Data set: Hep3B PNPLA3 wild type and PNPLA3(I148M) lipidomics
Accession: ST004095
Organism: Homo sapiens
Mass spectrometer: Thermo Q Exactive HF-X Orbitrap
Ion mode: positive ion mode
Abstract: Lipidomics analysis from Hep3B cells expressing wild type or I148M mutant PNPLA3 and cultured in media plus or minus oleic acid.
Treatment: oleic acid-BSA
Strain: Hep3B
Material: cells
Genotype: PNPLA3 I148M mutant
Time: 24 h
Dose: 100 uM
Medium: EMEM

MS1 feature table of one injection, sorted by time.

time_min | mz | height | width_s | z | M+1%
18.69 | 911.7093 | 1.1e6 | 7 | 1 | 61
18.69 | 1517.0225 | 8.7e5 | 8 | 1 | 100
18.69 | 898.7266 | 7.7e5 | 5 | - | -
18.69 | 906.8092 | 6.9e5 | 12 | 1 | 71
18.71 | 947.7098 | 2.9e6 | 7 | 1 | 74
18.71 | 963.6842 | 9.4e5 | 7 | 1 | 70
18.71 | 885.6946 | 8.4e5 | 6 | - | -
18.71 | 812.6238 | 5.2e5 | 18 | - | -
18.72 | 1399.9635 | 2.5e6 | 10 | - | -
18.72 | 838.7475 | 1.1e6 | 22 | - | -
18.72 | 962.7805 | 6.7e5 | 6 | 1 | 68
18.74 | 916.7954 | 6.5e6 | 15 | 1 | 88
18.74 | 967.8170 | 3.9e6 | 11 | - | -
18.74 | 966.8115 | 3.3e6 | 8 | - | -
18.74 | 369.3514 | 2.9e6 | 9 | 1 | 24
18.74 | 795.6468 | 2.9e6 | 19 | 1 | 56
18.74 | 1421.9407 | 1.5e6 | 9 | 1 | 76
18.74 | 726.6595 | 6.5e5 | 6 | - | -
18.75 | 845.6627 | 3.4e6 | 5 | 1 | 38
18.75 | 663.5710 | 8.4e5 | 6 | 1 | 49
18.75 | 989.6999 | 6.9e5 | 4 | - | -
18.75 | 757.6300 | 6.0e5 | 6 | - | -
18.75 | 730.6137 | 5.7e5 | 4 | - | -
18.75 | 727.6685 | 5.1e5 | 15 | - | -
18.76 | 752.6758 | 2.4e6 | 9 | 1 | 48
18.76 | 1400.9668 | 2.3e6 | 9 | 1 | 46
18.76 | 1449.9714 | 1.5e6 | 11 | - | -
18.76 | 973.7253 | 1.3e6 | 6 | - | -
18.76 | 861.6366 | 1.0e6 | 7 | 1 | 64
18.76 | 904.7391 | 6.4e5 | 11 | 1 | 82
18.76 | 716.5514 | 6.3e5 | 109 | - | -
18.78 | 871.6785 | 6.2e6 | 8 | 1 | 47
18.78 | 778.6915 | 4.2e6 | 16 | 1 | 47
18.78 | 887.6522 | 2.0e6 | 8 | 1 | 61
18.78 | 922.7536 | 1.9e6 | 14 | - | -
18.78 | 521.4562 | 9.9e5 | 7 | 1 | 36
18.78 | 908.7744 | 6.1e5 | 5 | - | -
18.78 | 980.7703 | 5.9e5 | 6 | - | -
18.78 | 783.6464 | 5.8e5 | 16 | 1 | 58
18.78 | 932.8255 | 5.3e5 | 16 | 1 | 73
